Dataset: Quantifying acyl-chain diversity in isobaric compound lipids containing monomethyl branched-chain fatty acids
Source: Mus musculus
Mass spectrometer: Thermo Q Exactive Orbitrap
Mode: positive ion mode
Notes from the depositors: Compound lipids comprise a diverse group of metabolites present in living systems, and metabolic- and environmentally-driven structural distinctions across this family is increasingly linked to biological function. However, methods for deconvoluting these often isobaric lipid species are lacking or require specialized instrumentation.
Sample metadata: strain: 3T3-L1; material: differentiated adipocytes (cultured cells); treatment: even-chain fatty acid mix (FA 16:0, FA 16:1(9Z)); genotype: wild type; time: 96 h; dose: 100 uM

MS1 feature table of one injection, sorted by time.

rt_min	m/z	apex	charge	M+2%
2.60	334.274	4.4e5	1	-
2.66	325.248	3.4e6	-	-
2.66	348.326	3.2e6	-	-
2.66	603.418	2.1e6	-	-
2.66	400.290	1.5e6	-	-
2.66	444.316	1.4e6	-	-
2.66	727.499	1.2e6	-	-
2.66	625.431	1.1e6	-	-
2.66	632.941	1.1e6	-	-
2.66	590.410	1.0e6	-	-
2.67	639.447	3.4e6	2	-
2.67	646.785	2.6e6	3	-
2.67	559.392	2.5e6	-	-
2.67	683.472	2.4e6	2	-
2.67	712.493	2.3e6	2	-
2.67	566.400	2.2e6	-	-
2.67	741.515	2.2e6	2	-
2.67	610.426	2.1e6	-	-
2.67	816.565	2.1e6	3	-
2.67	909.629	2.1e6	1	-
2.67	560.400	2.0e6	-	-
2.67	627.440	2.0e6	3	-
2.67	458.332	1.8e6	-	-
2.67	502.358	1.8e6	-	-
2.67	657.457	1.8e6	-	-
2.67	612.427	1.7e6	3	-
2.67	537.379	1.7e6	-	-
2.67	604.426	1.7e6	-	-
2.67	690.982	1.7e6	-	-
2.67	850.919	1.7e6	3	-
2.67	581.405	1.7e6	-	-
2.67	661.793	1.7e6	-	-
2.67	617.766	1.6e6	-	-
2.67	860.592	1.6e6	3	-
2.67	706.494	1.6e6	-	-
2.67	822.231	1.6e6	3	-
2.67	628.438	1.6e6	-	-
2.67	661.962	1.6e6	2	-
2.67	609.924	1.6e6	-	-
2.67	764.030	1.5e6	2	-
2.67	613.429	1.5e6	-	-
2.67	785.541	1.5e6	2	-
2.67	563.728	1.5e6	-	-
2.67	808.560	1.4e6	-	-
2.67	756.520	1.4e6	-	-
2.67	653.705	1.4e6	-	-
2.67	653.953	1.3e6	2	-
2.67	613.677	1.3e6	-	-
2.67	735.009	1.3e6	-	-
2.67	591.664	1.3e6	-	-
2.67	593.079	1.3e6	3	-
2.67	648.453	1.3e6	-	-
2.67	639.194	1.3e6	-	-
2.67	865.928	1.2e6	-	-
2.67	650.201	1.2e6	-	-
2.67	546.384	1.2e6	-	-
2.67	475.157	1.2e6	-	-
2.67	578.738	1.2e6	-	-
2.67	339.237	1.2e6	-	-
2.67	858.591	1.2e6	-	-
2.67	642.946	1.2e6	-	-
2.67	577.403	1.1e6	-	-
2.67	530.372	1.1e6	-	-
2.67	624.685	1.1e6	-	-
2.67	910.125	1.1e6	2	-
2.67	679.469	1.0e6	-	-
2.67	983.175	1.0e6	-	-
2.69	636.446	4.0e6	3	-
2.69	651.124	4.0e6	3	-
2.69	738.514	3.8e6	3	-
2.69	699.822	3.7e6	3	-
2.69	719.168	3.7e6	3	-
2.69	733.844	3.6e6	3	-
2.69	680.475	3.6e6	3	-
2.69	665.800	3.4e6	3	-
2.69	865.599	3.4e6	1	-
2.69	714.498	3.4e6	3	-
2.69	753.190	3.1e6	3	-
2.69	668.467	3.0e6	2	-
2.69	631.777	3.0e6	3	-
2.69	595.420	2.9e6	2	-
2.69	617.098	2.9e6	-	-
2.69	767.866	2.8e6	3	-
2.69	697.488	2.8e6	2	-
2.69	894.617	2.7e6	2	-
2.69	782.542	2.6e6	3	-
2.69	602.757	2.6e6	3	-
2.69	777.872	2.6e6	3	-
2.69	821.900	2.3e6	-	-
2.69	806.893	2.3e6	3	-
2.69	801.888	2.1e6	3	-
2.69	843.590	2.1e6	2	-
2.69	515.366	2.1e6	-	-
2.69	720.004	2.0e6	2	-
2.69	583.075	1.9e6	3	-
2.69	597.751	1.9e6	3	-
2.69	945.656	1.9e6	2	-
2.69	793.051	1.8e6	2	-
2.69	996.691	1.7e6	2	-
2.69	866.100	1.7e6	2	-
2.69	855.592	1.7e6	3	-
2.69	916.637	1.7e6	2	-
2.69	821.235	1.7e6	-	-
2.69	516.373	1.7e6	-	-
2.69	584.409	1.6e6	-	-
2.69	591.414	1.6e6	2	-
2.69	617.181	1.6e6	-	-
2.69	845.917	1.6e6	3	-
2.69	814.562	1.6e6	2	-
2.69	989.684	1.6e6	2	-
2.69	620.685	1.5e6	-	-
2.69	598.919	1.5e6	-	-
2.69	414.305	1.5e6	-	-
2.69	616.930	1.5e6	-	-
2.69	587.911	1.5e6	-	-
2.69	888.115	1.5e6	-	-
2.69	580.658	1.5e6	-	-
2.69	635.443	1.4e6	-	-
2.69	875.268	1.4e6	3	-
2.69	1047.722	1.4e6	2	-
2.69	606.174	1.4e6	-	-
2.69	594.916	1.4e6	-	-
2.69	588.160	1.4e6	-	-
2.69	595.168	1.4e6	-	-
2.69	837.077	1.3e6	2	-
2.69	638.944	1.3e6	-	-
2.69	939.149	1.3e6	2	-
2.69	605.925	1.2e6	2	-
2.69	573.651	1.2e6	-	-
2.69	588.915	1.1e6	-	-
2.69	1040.720	1.1e6	-	-
2.69	884.943	1.1e6	-	-
2.69	627.939	1.1e6	-	-
2.69	599.167	1.1e6	-	-
2.69	1062.733	9.6e5	-	-
2.69	649.455	9.5e5	-	-
2.69	576.905	9.5e5	-	-
2.69	667.964	8.9e5	-	-
2.70	850.590	4.3e6	2	-
2.70	655.793	4.3e6	3	-
2.70	723.838	4.1e6	3	-
2.70	621.770	4.0e6	3	-
2.70	607.094	3.8e6	3	-
2.70	728.509	3.8e6	3	-
2.70	743.185	3.3e6	3	-
2.70	587.747	3.0e6	3	-
2.70	757.860	3.0e6	3	-
2.70	872.604	3.0e6	2	-
2.70	787.212	2.8e6	3	-
2.70	772.536	2.8e6	3	-
2.70	923.639	2.6e6	2	-
2.70	624.441	2.5e6	2	-
2.70	573.072	2.4e6	-	-
2.70	770.536	2.4e6	2	-
2.70	952.660	2.3e6	2	-
2.70	791.883	2.3e6	3	-
2.70	822.071	2.2e6	2	-
2.70	568.400	2.0e6	3	-
2.70	749.024	1.9e6	2	-
2.70	553.725	1.9e6	-	-
2.70	974.674	1.9e6	2	-
2.70	967.670	1.8e6	2	-
2.70	646.956	1.6e6	-	-
2.70	539.049	1.6e6	3	-
2.70	1025.707	1.5e6	2	-
2.70	1018.704	1.5e6	2	-
2.70	796.555	1.5e6	3	-
2.70	825.906	1.4e6	3	-
2.70	569.399	1.4e6	-	-
2.70	835.911	1.4e6	3	-
2.70	870.267	1.3e6	3	-
2.70	840.581	1.3e6	3	-
2.70	635.195	1.3e6	-	-
2.70	1054.728	1.2e6	2	-
2.70	1076.743	1.0e6	2	-
2.70	657.208	1.0e6	-	-
2.70	573.154	9.9e5	-	-
2.72	641.117	4.3e6	3	-
2.72	879.611	3.7e6	2	-
2.72	828.578	3.3e6	2	-
2.72	413.265	3.1e6	1	-
2.72	558.398	2.9e6	3	-
2.72	901.625	2.7e6	2	-
2.72	799.557	2.6e6	2	-
2.72	762.867	2.6e6	3	-
2.72	778.045	2.4e6	-	-
2.72	777.208	1.9e6	-	-
2.72	1003.693	1.8e6	2	-
2.72	811.230	1.6e6	3	-
2.72	551.395	1.5e6	-	-
2.72	1032.715	1.4e6	2	-
2.72	554.394	1.2e6	-	-
2.72	524.708	1.2e6	-	-
2.72	576.659	1.2e6	-	-
2.72	602.931	1.1e6	-	-
2.72	830.912	1.1e6	3	-
2.72	1061.734	1.0e6	2	-
2.72	1084.250	1.0e6	2	-
2.72	251.185	9.7e5	-	-
2.72	522.374	9.5e5	-	-
2.73	857.599	4.0e6	2	-
2.73	755.531	3.5e6	2	-
2.73	226.180	3.4e6	-	-
2.73	908.632	3.3e6	2	-
2.73	592.419	3.3e6	3	-
2.73	577.743	3.2e6	3	-
2.73	713.834	3.0e6	3	-
2.73	726.509	2.9e6	2	-
2.73	747.857	2.8e6	3	-
2.73	653.462	2.6e6	2	-
2.73	937.654	2.5e6	2	-
2.73	959.667	2.5e6	2	-
2.73	930.646	2.5e6	2	-
2.73	733.181	2.3e6	-	-
2.73	981.679	2.1e6	2	-
2.73	543.721	2.0e6	3	-
2.73	675.977	1.8e6	-	-
2.73	309.226	1.6e6	-	-
2.73	767.204	1.6e6	3	-
2.73	781.879	1.5e6	3	-
2.73	752.528	1.3e6	3	-
2.73	472.347	1.1e6	-	-
2.73	1091.258	9.9e5	-	-
2.73	801.226	8.6e5	3	-
2.74	631.113	4.0e6	3	-
2.74	699.159	4.0e6	3	-
2.74	784.551	3.9e6	2	-
2.74	665.136	3.9e6	3	-
2.74	864.606	3.7e6	2	-
2.74	886.619	3.4e6	2	-
2.74	597.091	3.2e6	3	-
2.74	718.840	3.0e6	-	-
2.74	734.019	3.0e6	-	-
2.74	682.483	3.0e6	2	-
2.74	966.674	2.4e6	2	-
2.74	704.998	2.3e6	-	-
2.74	563.068	2.3e6	3	-
2.74	1010.701	2.0e6	2	-
2.74	988.687	1.7e6	2	-
2.74	580.415	1.7e6	2	-
2.74	403.292	1.7e6	-	-
2.74	529.046	1.6e6	3	-
2.74	631.951	1.5e6	2	-
2.74	816.236	1.3e6	-	-
2.74	1017.709	1.3e6	2	-
2.74	786.886	1.2e6	-	-
2.74	1039.721	1.0e6	2	-
2.74	266.172	9.0e5	-	-
2.76	813.572	4.0e6	2	-
2.76	711.504	3.6e6	2	-
2.76	582.415	3.2e6	3	-
2.76	684.483	3.1e6	3	-
2.76	893.627	2.8e6	2	-
2.76	915.640	2.4e6	2	-
2.76	703.831	2.1e6	3	-
2.76	995.695	1.3e6	2	-
2.76	1046.730	7.0e5	2	-
2.77	650.460	3.8e6	3	-
2.77	635.785	3.6e6	3	-
2.77	669.808	3.2e6	3	-
2.77	842.593	3.1e6	2	-
2.77	601.763	2.7e6	3	-
2.77	689.993	2.5e6	2	-
2.77	548.393	2.2e6	3	-
2.77	609.437	2.0e6	2	-
2.77	944.661	1.8e6	2	-
2.77	660.973	1.8e6	-	-
2.77	533.718	1.6e6	3	-
2.77	689.155	1.6e6	-	-
2.77	406.352	1.6e6	-	-
2.77	413.211	1.5e6	-	-
2.77	737.853	1.5e6	3	-
2.77	723.177	1.3e6	3	-
2.77	391.229	1.2e6	-	-
2.77	514.375	1.0e6	3	-
2.77	428.321	1.0e6	-	-
2.77	389.250	1.0e6	-	-
2.77	771.875	8.6e5	3	-
2.77	757.200	8.2e5	3	-
2.77	558.904	8.0e5	-	-
2.77	412.290	6.6e5	-	-
2.77	273.167	5.8e5	-	-
2.79	820.580	3.5e6	2	-
2.79	769.546	3.1e6	2	-
2.79	638.457	2.5e6	2	-
2.79	871.614	2.5e6	2	-
2.79	621.110	2.4e6	3	-
2.79	587.087	2.3e6	3	-
2.79	567.740	2.3e6	3	-
2.79	381.310	2.2e6	1	-
2.79	553.065	1.8e6	3	-
2.79	922.647	1.7e6	2	-
2.79	301.075	8.3e5	-	-
2.79	1024.715	7.5e5	-	-
2.79	239.148	7.2e5	-	-
2.79	507.368	7.0e5	-	-
2.79	742.859	6.9e5	-	-
2.80	667.478	2.9e6	2	-
2.80	655.132	2.6e6	3	-
2.80	367.268	2.3e6	-	-
2.80	640.457	2.1e6	3	-
2.80	674.814	1.6e6	-	-
2.80	419.260	1.6e6	-	-
2.80	708.502	1.3e6	3	-
2.80	973.683	1.2e6	2	-
2.80	387.180	1.1e6	-	-
2.80	951.669	1.1e6	2	-
2.80	1002.703	8.2e5	2	-
2.80	727.849	7.0e5	3	-
2.80	485.355	6.7e5	-	-
2.80	499.695	6.7e5	-	-
2.80	299.182	6.0e5	-	-
2.80	285.166	5.8e5	-	-
2.82	747.533	4.2e6	2	-
2.82	373.219	3.5e6	1	-
2.82	798.567	3.0e6	2	-
2.82	329.192	2.6e6	-	-
2.82	849.601	2.6e6	2	-
2.82	362.326	2.5e6	1	-
2.82	384.295	2.2e6	-	-
2.82	606.435	2.1e6	3	-
2.82	572.415	2.0e6	3	-
2.82	900.635	1.6e6	2	-
2.82	616.946	1.3e6	-	-
2.82	343.208	1.2e6	-	-
2.82	519.376	1.1e6	-	-
2.82	538.390	1.0e6	3	-
2.82	530.389	9.9e5	-	-
2.82	587.926	9.5e5	2	-
2.82	536.390	9.0e5	-	-
2.82	405.245	8.9e5	-	-
2.82	447.292	8.6e5	-	-
2.82	980.690	6.7e5	2	-
2.82	250.177	6.4e5	-	-
2.82	340.269	5.4e5	-	-
2.82	267.180	4.9e5	-	-
2.82	311.182	4.3e5	-	-
2.83	696.499	3.4e6	2	-
2.83	318.300	2.7e6	-	-
2.83	827.588	2.0e6	2	-
2.83	425.310	1.9e6	-	-
2.83	381.216	1.9e6	-	-
2.83	594.431	1.7e6	-	-
2.83	878.622	1.6e6	2	-
2.83	625.782	1.5e6	3	-
2.83	591.759	1.4e6	3	-
2.83	693.827	1.4e6	3	-
2.83	659.804	1.3e6	3	-
2.83	432.237	1.1e6	-	-
2.83	483.352	1.1e6	-	-
2.83	557.737	1.1e6	3	-
2.83	929.656	1.0e6	2	-
2.83	297.166	8.7e5	-	-
2.83	577.084	8.7e5	-	-
2.83	207.099	8.2e5	-	-
2.83	679.151	7.9e5	3	-
2.83	504.366	6.0e5	3	-
2.83	241.140	5.8e5	-	-
2.83	352.182	5.5e5	-	-
2.83	470.332	5.3e5	-	-
2.83	342.248	5.0e5	-	-
2.84	776.553	2.3e6	2	-
2.84	645.129	9.7e5	-	-
2.84	486.363	9.5e5	-	-
2.84	523.714	8.0e5	3	-
2.84	713.509	5.7e5	-	-
2.84	958.677	4.9e5	2	-
2.86	645.465	3.2e6	2	-
2.86	725.520	2.9e6	2	-
2.86	674.482	2.6e6	2	-
2.86	387.234	1.9e6	-	-
2.86	293.108	1.7e6	-	-
2.86	805.575	1.7e6	2	-
2.86	565.410	1.3e6	2	-
2.86	856.609	1.2e6	2	-
2.86	304.299	1.2e6	-	-
2.86	611.106	9.8e5	3	-
2.86	253.140	9.6e5	-	-
2.86	907.643	8.5e5	2	-
2.86	326.252	6.9e5	-	-
2.86	572.921	6.6e5	-	-
2.86	664.811	5.2e5	-	-
2.86	394.289	4.8e5	-	-
2.86	385.297	4.0e5	-	-
2.87	754.541	2.2e6	2	-
2.87	623.452	2.0e6	2	-
2.87	559.424	2.0e6	-	-
2.87	543.397	1.8e6	1	-
2.87	834.596	1.0e6	2	-
2.87	577.419	9.3e5	-	-
2.87	594.933	8.9e5	-	-
2.87	596.432	6.3e5	3	-
2.87	433.276	6.0e5	-	-
2.87	543.899	5.6e5	-	-
2.87	323.242	4.8e5	-	-
2.87	698.834	4.5e5	-	-
2.87	449.348	3.8e5	-	-
2.89	703.507	2.3e6	2	-
2.89	543.061	6.9e5	-	-
2.89	319.303	5.9e5	-	-
